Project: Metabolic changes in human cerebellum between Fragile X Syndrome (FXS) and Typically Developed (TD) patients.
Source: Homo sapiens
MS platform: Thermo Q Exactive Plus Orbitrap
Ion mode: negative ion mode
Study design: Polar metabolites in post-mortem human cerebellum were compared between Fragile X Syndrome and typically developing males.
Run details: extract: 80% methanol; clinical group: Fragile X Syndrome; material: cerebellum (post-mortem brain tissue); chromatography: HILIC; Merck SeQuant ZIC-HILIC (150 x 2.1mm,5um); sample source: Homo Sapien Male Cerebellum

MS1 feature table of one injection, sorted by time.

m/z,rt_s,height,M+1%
130.040,626,3.7e4,-
122.035,626,3.5e4,-
347.047,626,2.6e4,14
118.040,626,2.2e4,-
423.043,628,2.8e4,-
239.996,628,1.9e4,-
156.066,628,1.9e4,-
115.039,631,1.2e5,-
95.984,631,3.0e4,-
141.055,631,2.1e4,-
200.173,631,2.0e4,-
111.044,632,2.3e4,-
126.055,632,2.1e4,-
78.958,634,1.6e5,-
201.135,634,2.9e4,-
140.965,634,2.0e4,-
199.850,634,1.9e4,-
92.928,635,1.7e5,-
138.940,635,2.1e4,-
183.138,635,2.1e4,-
92.024,637,3.9e4,-
97.039,637,3.3e4,-
124.050,637,2.4e4,-
174.917,637,2.0e4,-
78.958,638,1.5e5,-
281.005,638,8.0e4,-
296.978,638,2.4e4,-
150.001,638,2.3e4,-
115.050,638,2.2e4,-
358.948,638,3.6e4,-
115.039,640,1.3e5,-
314.942,640,2.4e4,-
378.982,640,2.3e4,-
201.113,640,2.0e4,-
116.923,641,3.3e4,-
302.986,641,2.1e4,-
126.030,641,2.0e4,-
357.000,641,1.9e4,-
162.959,642,3.0e4,-
112.050,644,2.3e4,-
78.958,647,1.5e5,-
129.055,647,1.3e5,-
116.931,647,7.5e4,-
136.050,647,4.8e4,-
162.959,647,3.6e4,-
199.097,647,2.9e4,-
194.876,647,2.5e4,-
92.928,648,1.6e5,-
130.925,648,2.4e4,-
147.066,648,2.2e4,-
94.028,648,2.0e4,-
99.044,648,1.9e4,-
148.051,651,1.7e5,-
131.035,651,1.4e5,-
163.062,651,1.3e5,-
157.051,651,1.3e5,-
171.066,651,1.2e5,-
120.056,651,1.1e5,-
133.051,651,1.1e5,-
122.035,651,1.0e5,-
136.051,651,1.0e5,-
186.078,651,9.9e4,-
159.066,651,9.5e4,-
130.040,651,9.4e4,-
134.035,651,9.2e4,-
175.062,651,9.0e4,-
105.045,651,9.0e4,-
92.024,651,8.8e4,-
118.040,651,8.2e4,-
121.051,651,8.2e4,-
150.066,651,8.1e4,-
162.066,651,7.9e4,-
189.077,651,7.8e4,-
202.073,651,6.6e4,-
198.078,651,6.5e4,-
173.046,651,6.2e4,-
144.056,651,5.6e4,-
149.046,651,5.6e4,-
177.077,651,4.7e4,-
146.071,651,4.6e4,-
200.094,651,4.4e4,-
160.051,651,4.3e4,-
108.019,651,3.8e4,-
110.035,651,3.8e4,-
137.035,651,3.6e4,-
225.089,651,3.3e4,-
133.040,651,3.0e4,-
151.050,651,2.9e4,-
97.039,651,2.8e4,-
228.089,651,2.7e4,-
237.090,651,2.7e4,-
179.056,651,2.3e4,-
191.093,651,2.2e4,-
111.055,651,2.2e4,-
166.974,653,4.2e4,-
97.028,653,3.3e4,-
100.984,654,1.6e5,-
96.959,654,1.4e5,-
182.854,654,2.7e4,-
214.898,654,2.6e4,-
